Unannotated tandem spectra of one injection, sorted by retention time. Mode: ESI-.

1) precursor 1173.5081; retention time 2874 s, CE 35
836.4648 8
978.5743 8
981.4242 3
999.5167 57
1041.4512 3
1069.5952 15
1075.4790 11
1093.4895 100
1094.4733 15
1095.7043 3
1111.4529 10
1113.5593 2
1137.4034 5
1138.4022 2
1155.4729 74
1156.5284 35

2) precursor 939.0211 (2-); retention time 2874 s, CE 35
439.3481 27
654.0195 21
680.6621 7
683.4399 15
684.5756 14
729.4091 8
740.6225 12
763.8016 6
767.2285 33
768.1671 18
772.9771 6
776.2443 78
777.2092 6
784.7599 95
785.6948 23
793.8223 100
794.5695 24
903.7989 9
918.0419 54
918.7916 53
922.0151 7
930.9409 43
1095.6904 10
1421.7153 10
1438.6898 33
1439.7415 17
1441.9283 6
1458.9066 40
1459.8356 33
1460.8395 10
1569.9742 8
1570.8361 17
1571.8773 11
1761.8328 12
1762.8636 18
1763.7957 6

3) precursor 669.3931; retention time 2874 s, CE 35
261.0991 64
371.2000 100
409.1797 26
427.0010 32
498.7197 43
527.6399 68
571.6116 53
602.9212 86
651.5833 50
660.3438 98

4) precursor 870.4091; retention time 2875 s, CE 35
583.4981 7
696.4692 15
766.4673 8
790.4711 100
808.4460 6
852.3609 68

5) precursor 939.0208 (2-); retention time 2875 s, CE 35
439.3771 19
494.3730 5
545.8391 5
653.8721 9
683.6745 16
710.8691 7
728.0810 5
729.3943 11
740.5283 6
767.1349 14
768.0956 11
775.9716 28
776.7265 42
784.7404 71
785.6121 23
793.8151 67
794.6418 14
871.9656 5
903.7143 9
918.3643 100
919.2516 10
930.6801 28
931.5012 8
1095.6023 9
1438.7274 22
1439.7629 18
1440.9412 8
1458.7882 36
1459.7876 29
1460.7189 11
1569.9187 15
1570.7766 14
1571.8334 5
1761.8444 8
1762.9049 10
1763.9052 6

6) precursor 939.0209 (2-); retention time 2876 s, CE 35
439.3516 21
645.1157 6
645.9790 5
654.1384 15
680.4442 9
683.5646 12
684.4637 8
693.5834 7
719.0626 5
729.3412 17
740.4547 10
767.2368 24
772.7968 8
776.1794 71
784.5500 58
785.2446 56
793.7495 100
909.1193 5
918.1147 71
918.7231 40
921.9261 5
930.5040 9
981.6367 5
1095.5664 11
1149.7014 6
1421.6235 7
1438.7399 23
1439.8076 17
1441.7108 5
1458.8549 39
1459.8370 25
1569.8326 16
1570.8983 11
1744.8688 5
1761.7834 15
1762.9474 13

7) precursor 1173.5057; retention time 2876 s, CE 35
836.4161 7
954.5066 3
978.4183 13
979.3322 3
981.4323 5
999.5459 55
1041.6067 2
1051.4557 2
1069.5518 22
1075.4646 9
1093.4431 100
1094.6066 15
1111.6030 8
1112.6312 3
1137.4976 4
1138.3579 4
1155.4424 80
1156.5100 40

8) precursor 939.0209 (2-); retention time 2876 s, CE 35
439.4102 26
440.4485 7
499.1266 6
654.1686 14
683.5850 13
684.4905 10
728.8611 6
766.8303 9
767.7028 19
776.2623 90
777.1927 15
784.7774 79
785.5455 28
786.3959 8
793.8276 95
794.7022 29
903.5215 7
918.3516 100
919.2896 28
930.7612 58
1095.5337 6
1096.4695 6
1194.8673 7
1438.6998 22
1439.7439 17
1440.7443 8
1441.7960 6
1458.7871 42
1459.8318 25
1460.9039 10
1569.7352 8
1570.9047 14
1571.9393 6
1761.8269 18
1762.9681 13
1763.9340 9

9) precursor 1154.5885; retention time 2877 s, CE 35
358.1429 9
455.1666 2
473.3550 12
508.5262 6
552.3207 4
598.4897 8
714.4927 4
794.5067 21
795.5154 5
923.5659 3
940.4443 6
958.5052 73
961.6544 9
1005.5127 22
1092.5908 7
1136.6555 100

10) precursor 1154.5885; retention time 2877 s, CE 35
358.1860 10
473.3341 15
508.4264 5
552.3315 3
584.3387 3
598.3597 9
599.4496 4
601.3677 2
714.4839 3
794.5417 23
795.5907 13
809.6613 4
923.6074 3
940.4401 5
941.4998 3
958.4667 78
959.5177 27
961.5868 12
962.7335 4
1005.4879 29
1006.5669 13
1092.4974 4
1093.6326 3
1136.5681 100
1137.5532 55

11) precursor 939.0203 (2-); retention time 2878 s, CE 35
439.3527 17
440.3860 5
654.1819 8
683.7444 11
727.3525 5
729.7963 6
740.5369 12
767.2272 12
768.0555 10
772.7551 4
776.2160 50
777.1756 9
784.8380 60
785.6768 17
793.8419 68
794.7635 11
872.8959 5
895.7464 6
903.3870 6
918.3378 100
919.1257 16
922.0778 4
930.7665 31
1095.6150 8
1149.6758 4
1194.6418 4
1421.5771 5
1438.6371 19
1439.7266 15
1458.8021 31
1459.8772 22
1460.8580 7
1569.9681 11
1570.9264 12
1761.8922 10
1762.9817 15

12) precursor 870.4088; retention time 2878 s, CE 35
583.3950 5
696.5231 13
766.5393 5
790.4559 100
808.4586 4
852.3156 66

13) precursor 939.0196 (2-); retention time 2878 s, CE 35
439.4275 24
440.4899 7
645.2477 10
654.0773 14
680.6118 9
683.5458 19
727.7147 5
728.9348 9
740.5923 9
767.2847 23
775.9850 45
776.5933 26
784.6188 45
785.2299 42
793.7593 100
903.2734 9
908.4534 5
918.1296 62
918.7395 34
922.0629 7
930.5637 17
931.2083 6
1092.8912 5
1095.6946 11
1149.7358 7
1150.6724 5
1194.7041 5
1421.6483 8
1438.6960 29
1439.7075 15
1458.8169 49
1459.8409 22
1569.8214 16
1570.8917 17
1761.8962 13
1762.8417 18

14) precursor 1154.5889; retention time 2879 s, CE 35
358.2297 7
455.3843 2
473.3896 11
508.3394 6
552.2412 5
598.4873 7
714.3726 3
794.4958 20
795.5964 4
923.6422 3
940.5743 4
958.4863 64
961.6670 10
1005.4830 25
1092.7122 4
1136.5414 100

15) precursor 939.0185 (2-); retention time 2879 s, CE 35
439.4410 18
440.5318 6
645.2755 8
654.0121 12
680.8692 7
683.5069 10
693.7831 5
719.0852 7
729.1346 14
740.6626 10
763.7970 6
767.1865 28
772.9030 8
776.2504 76
784.8205 93
793.8055 80
880.7860 4
903.4613 10
918.3797 100
922.0388 7
930.6097 11
1095.6484 8
1096.6147 5
1194.5560 6
1262.7375 4
1267.7550 5
1438.7572 26
1439.8773 17
1441.7426 7
1458.9303 47
1459.8676 24
1569.7699 18
1570.8485 13
1745.0530 7
1761.9470 11
1762.9093 13

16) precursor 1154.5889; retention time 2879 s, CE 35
358.2197 8
455.3208 3
473.2668 15
508.6019 7
552.3051 5
584.4300 2
598.3905 8
680.4591 4
714.3902 3
794.5090 19
795.5524 10
809.5497 3
924.4957 2
940.5477 6
941.6047 2
958.4878 73
959.5565 30
961.5742 10
962.6053 3
1005.4521 28
1006.5864 9
1092.6512 6
1093.6594 2
1136.5455 100
1137.5251 53

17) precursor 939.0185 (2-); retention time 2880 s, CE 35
439.3864 24
440.3371 7
645.3544 12
654.2050 14
683.5850 13
684.7548 10
719.0638 7
729.1442 7
767.2349 22
768.2471 10
776.2210 76
777.1714 22
784.8058 100
785.8301 38
793.8321 93
794.8261 22
903.2816 12
918.0090 58
918.8341 90
919.7139 10
930.5745 41
931.3079 24
1092.6520 7
1095.6006 10
1096.5370 6
1438.6523 25
1439.7377 17
1440.8339 8
1458.8458 34
1459.8492 29
1460.8645 14
1569.7919 14
1570.6991 9
1571.8163 9
1761.9211 8
1762.9291 22

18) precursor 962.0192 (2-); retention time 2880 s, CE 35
368.1619 7
391.2822 8
402.2116 13
431.2248 17
432.2964 29
489.5225 10
493.5632 6
508.5807 11
528.3598 19
608.6744 16
615.6700 18
616.5655 8
617.5295 31
627.1552 8
658.2740 14
682.1819 7
765.5214 9
776.5723 8
841.4532 17
845.4589 8
847.9225 10
900.6461 7
905.2539 12
913.6530 9
917.8523 9
918.5504 9
920.1117 9
940.1885 24
941.2119 6
943.8493 100
944.5436 56
945.5943 8
948.6904 17
1135.0698 10
1147.3787 7
1297.9232 14

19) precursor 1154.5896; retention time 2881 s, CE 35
358.1808 7
455.2961 3
473.4037 13
508.3469 5
552.3069 5
598.4850 5
680.5438 2
794.5245 18
795.6288 6
940.6256 4
958.5548 69
961.4868 12
1005.4773 26
1092.7517 8
1136.5371 100

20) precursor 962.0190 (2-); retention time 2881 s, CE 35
431.0808 5
433.4926 14
528.4156 15
547.3007 7
585.5579 18
601.1530 6
617.7164 5
656.6600 12
700.3375 19
712.6459 8
715.0135 12
766.0128 17
766.7296 5
790.6985 12
806.5736 10
843.6166 8
847.9926 12
848.7915 10
864.1812 9
887.7123 7
905.7180 25
918.3809 10
926.9754 33
936.0876 9
940.2916 41
943.4922 25
944.5066 100
945.4479 5
1184.5403 7
1279.0323 21
1467.3495 4
1680.8864 10
1795.2140 7
1882.1886 4
1885.4723 17
1908.2430 5

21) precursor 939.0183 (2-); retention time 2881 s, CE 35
439.3547 22
654.1266 18
655.0447 7
683.5222 14
693.8566 7
718.9652 8
729.4090 11
740.3916 9
767.4958 14
768.3073 8
775.8796 37
776.4979 61
777.4081 15
784.8184 66
785.7186 24
793.8473 100
794.8141 23
857.5387 6
903.5619 13
918.3865 100
919.2852 34
930.6700 50
931.2732 18
1092.6614 9
1095.6520 11
1438.7296 25
1439.7162 15
1440.7623 8
1458.7826 37
1459.8400 31
1460.8767 13
1569.9110 11
1570.7867 11
1572.0024 10
1761.8778 16
1762.9548 16

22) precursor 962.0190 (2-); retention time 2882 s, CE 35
339.3239 9
412.1248 7
431.0573 11
432.5367 4
433.4221 7
453.4807 7
472.5370 6
521.3743 8
546.8625 6
548.8307 9
616.6923 15
617.6551 7
620.0606 7
700.5658 15
704.6821 7
718.2914 5
721.6743 4
733.4750 7
754.6794 15
765.5181 7
790.6463 4
795.7451 5
825.5056 17
830.6227 12
833.6160 13
836.6877 6
839.0459 8
847.5362 12
881.5261 6
899.9346 11
917.5575 6
939.7989 8
943.4533 100
944.5168 16
953.7820 9
997.6553 8

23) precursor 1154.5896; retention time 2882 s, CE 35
358.1264 11
455.3065 2
473.2794 20
474.2956 2
508.5024 4
552.3572 4
598.5328 7
794.4913 18
795.4821 9
940.5605 5
941.5405 2
958.4778 72
959.6084 25
961.5753 10
962.6602 4
1005.4834 25
1006.5081 11
1092.6169 4
1093.5930 3
1136.5336 100
1137.5748 53

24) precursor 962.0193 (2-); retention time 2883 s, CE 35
431.2179 24
432.4327 9
456.4515 4
483.4850 9
503.6167 6
521.4326 3
526.2325 6
528.3559 6
541.3273 6
547.2708 5
564.2492 3
585.6112 11
598.5204 8
616.4461 9
627.4461 4
661.5580 10
700.4379 10
751.0201 8
775.3063 5
790.8286 4
796.4700 4
861.3107 6
862.7289 10
864.8228 4
885.5832 5
886.5461 4
901.5739 6
912.5182 7
917.3167 6
943.3690 100
944.5327 28
947.2222 14
951.5762 9
1050.6323 3
1216.7352 15
1355.6133 7

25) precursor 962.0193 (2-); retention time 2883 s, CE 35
347.2214 7
408.3307 8
440.4202 21
544.2089 8
585.6222 10
608.6539 6
657.0003 12
658.6362 5
663.3254 5
692.5842 4
700.6251 15
718.7682 11
721.8205 5
796.7424 3
830.7224 15
834.4763 17
880.2549 38
882.3384 9
887.6048 4
893.8576 10
918.4123 15
926.5676 21
930.7056 4
932.1033 6
943.8022 64
944.5623 100
1137.7379 4
1577.0840 3
1681.2106 7
1844.8256 8
1845.5504 4
1859.1945 4
1870.8053 4
1871.7448 5
1874.4308 14
1892.6412 3

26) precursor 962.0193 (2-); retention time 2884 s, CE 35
416.2027 2
430.8528 3
481.6950 2
585.6715 3
586.5088 2
662.4171 2
700.5174 6
718.5587 3
771.4507 9
841.5797 3
843.3663 3
865.4262 4
875.7050 3
883.4791 30
903.6254 6
919.5735 20
931.6065 4
941.0102 4
942.9180 3
943.6968 6
944.4585 31
945.5344 100
1319.5275 4
1468.9274 2

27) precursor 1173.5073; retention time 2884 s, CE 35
836.5400 9
837.5789 3
978.4750 9
979.5343 3
981.4434 4
999.5117 100
1000.4709 28
1041.5249 3
1051.6067 2
1069.5421 29
1070.6460 7
1075.4841 9
1076.4526 4
1093.5239 93
1094.5114 42
1095.5347 7
1111.4896 10
1112.4497 6
1113.5325 3
1137.3682 5
1138.2705 4
1155.4482 75
1156.4399 65
1157.5439 12

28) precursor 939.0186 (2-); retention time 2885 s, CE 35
439.3858 17
440.3936 11
645.8548 5
654.2868 13
680.9831 7
683.6096 10
684.5239 7
729.4180 7
740.5809 5
741.4679 6
755.4742 6
767.8187 15
776.4341 63
777.1656 31
784.9536 41
785.7027 51
793.9855 58
794.7230 38
903.8192 7
918.7488 100
919.7368 15
923.2700 7
931.2192 55
1095.6379 7
1096.6614 7
1438.9261 9
1439.7511 24
1440.7035 13
1441.7263 5
1459.1049 16
1459.8387 27
1460.8295 21
1570.8121 11
1571.8297 8
1762.8427 18
1763.8044 12

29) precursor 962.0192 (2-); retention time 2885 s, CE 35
356.4974 5
431.4074 9
432.1251 9
445.4290 7
487.3353 3
519.7253 3
530.0784 5
585.2973 8
600.5388 3
617.6022 11
627.6118 3
656.3337 5
682.4887 7
698.4069 5
700.4507 12
730.7150 4
766.6400 9
768.9070 13
833.4760 13
847.7501 5
855.6259 5
863.7537 4
875.6843 3
881.4168 4
882.1445 4
886.6158 11
899.8420 22
901.5114 4
921.3190 18
930.5731 9
940.5251 28
943.4504 100
944.4804 54
945.3183 18
1553.8409 8
1887.1204 3

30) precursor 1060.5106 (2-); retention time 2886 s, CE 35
930.7875 8
994.6713 6
1008.5710 3
1011.7295 4
1020.5601 100
1042.5552 9

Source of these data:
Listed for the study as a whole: food metagenome, blank sample
MS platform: LTQ-FT (Thermo Fisher Scientific)
Sample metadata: organism: food metagenome; food: Cheeses (processed)
Data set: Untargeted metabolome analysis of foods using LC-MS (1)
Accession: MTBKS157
